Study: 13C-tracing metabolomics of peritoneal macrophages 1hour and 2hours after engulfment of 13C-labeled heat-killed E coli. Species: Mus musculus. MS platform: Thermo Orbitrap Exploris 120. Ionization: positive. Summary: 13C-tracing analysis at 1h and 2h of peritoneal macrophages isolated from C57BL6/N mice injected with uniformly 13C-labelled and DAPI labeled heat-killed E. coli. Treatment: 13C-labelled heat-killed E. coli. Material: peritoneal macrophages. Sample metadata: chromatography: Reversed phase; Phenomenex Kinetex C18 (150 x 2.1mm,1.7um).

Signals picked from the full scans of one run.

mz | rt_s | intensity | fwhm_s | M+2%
88.112 | 220 | 2.3e6 | 2 | -
708.512 | 221 | 3.8e6 | 4 | 12
102.128 | 221 | 5.4e6 | 4 | -
130.159 | 221 | 5.4e6 | 4 | -
226.951 | 221 | 4.0e6 | 4 | 1
144.982 | 221 | 3.7e6 | 4 | 47
74.096 | 221 | 3.1e6 | 2 | -
158.964 | 221 | 1.3e6 | 4 | -
680.481 | 221 | 1.2e6 | 6 | 11
393.298 | 221 | 9.9e6 | 2 | 3
69.045 | 221 | 3.3e6 | 4 | -
88.112 | 221 | 3.2e6 | 2 | -
153.139 | 221 | 2.2e6 | 9 | -
150.128 | 221 | 2.0e6 | 32 | -
90.977 | 221 | 1.9e6 | 4 | -
371.316 | 221 | 1.3e6 | 2 | -
122.097 | 221 | 1.1e6 | 26 | -
111.020 | 222 | 3.9e6 | 1 | -
810.602 | 223 | 1.4e6 | 5 | 15
725.557 | 223 | 1.2e6 | 2 | 8
703.575 | 223 | 3.4e6 | 5 | 10
131.534 | 223 | 9.2e6 | 1 | -
186.981 | 223 | 5.9e6 | 1 | -
207.017 | 223 | 3.5e6 | 1 | -
91.505 | 223 | 3.2e6 | 1 | -
140.996 | 223 | 2.7e6 | 1 | -
223.988 | 224 | 7.4e6 | 4 | 3
184.002 | 224 | 2.8e6 | 1 | -
73.532 | 224 | 2.5e6 | 2 | -
95.044 | 224 | 1.1e6 | 2 | -
111.020 | 224 | 2.0e8 | 2 | -
112.018 | 224 | 7.8e7 | 2 | 4
184.986 | 224 | 4.0e7 | 3 | 38
99.512 | 224 | 3.2e7 | 3 | -
131.534 | 224 | 2.7e7 | 3 | -
90.507 | 224 | 2.5e7 | 1 | -
139.988 | 224 | 1.8e7 | 3 | 41
111.522 | 224 | 1.7e7 | 3 | -
110.020 | 224 | 1.7e7 | 1 | -
207.018 | 224 | 1.3e7 | 3 | 40
94.045 | 224 | 1.2e7 | 2 | -
132.531 | 224 | 1.1e7 | 1 | -
91.505 | 224 | 9.9e6 | 2 | -
89.507 | 224 | 6.9e6 | 1 | -
82.537 | 224 | 5.0e6 | 2 | -
165.991 | 224 | 4.7e6 | 3 | 38
140.996 | 224 | 4.3e6 | 2 | 39
143.959 | 224 | 2.9e6 | 3 | -
226.012 | 224 | 2.5e6 | 3 | 41
122.547 | 224 | 2.5e6 | 1 | -
101.509 | 224 | 1.8e6 | 3 | -
151.035 | 224 | 1.5e6 | 2 | 16
120.026 | 224 | 1.4e6 | 3 | -
133.033 | 224 | 1.3e6 | 3 | -
161.970 | 224 | 1.3e6 | 3 | -
145.954 | 224 | 1.2e6 | 3 | -
98.512 | 224 | 1.6e7 | 1 | 82
112.520 | 224 | 6.9e6 | 3 | -
112.518 | 224 | 3.7e6 | 3 | -
132.035 | 224 | 3.3e6 | 3 | -
188.979 | 224 | 2.0e6 | 3 | -
100.014 | 224 | 1.9e6 | 3 | -
112.517 | 224 | 1.4e6 | 2 | -
181.014 | 224 | 1.2e6 | 3 | -
89.507 | 224 | 2.4e7 | 1 | -
154.990 | 224 | 1.2e7 | 1 | -
111.519 | 224 | 5.7e6 | 3 | -
400.764 | 224 | 2.9e6 | 3 | -
124.087 | 224 | 2.7e6 | 2 | -
184.002 | 224 | 2.5e6 | 2 | -
91.009 | 224 | 1.2e6 | 2 | -
343.286 | 225 | 2.5e6 | 5 | -
158.986 | 225 | 1.9e6 | 4 | -
102.536 | 225 | 1.8e6 | 4 | -
133.530 | 225 | 1.6e6 | 3 | -
89.008 | 225 | 1.6e6 | 2 | -
181.988 | 225 | 1.4e6 | 2 | -
119.528 | 225 | 1.2e6 | 4 | -
111.020 | 225 | 1.9e8 | 1 | 6
98.512 | 225 | 4.4e7 | 1 | -
132.531 | 225 | 1.0e7 | 2 | -
109.522 | 225 | 4.6e6 | 2 | -
167.013 | 225 | 4.3e6 | 2 | -
156.991 | 225 | 4.1e6 | 3 | -
122.547 | 225 | 4.0e6 | 2 | -
125.986 | 225 | 3.6e6 | 3 | -
524.371 | 225 | 2.8e6 | 4 | 6
115.964 | 225 | 2.7e6 | 3 | -
117.960 | 225 | 1.3e6 | 5 | -
90.526 | 225 | 1.0e7 | 3 | -
81.521 | 225 | 8.5e6 | 2 | -
163.991 | 225 | 2.3e6 | 1 | -
98.014 | 225 | 1.5e6 | 3 | -
68.993 | 225 | 1.1e6 | 1 | -
111.020 | 225 | 1.8e8 | 2 | 6
110.020 | 225 | 1.1e8 | 1 | 64
102.034 | 225 | 2.3e7 | 3 | -
399.764 | 225 | 2.4e6 | 3 | -
178.991 | 225 | 1.4e6 | 4 | -
100.011 | 225 | 1.3e6 | 3 | -
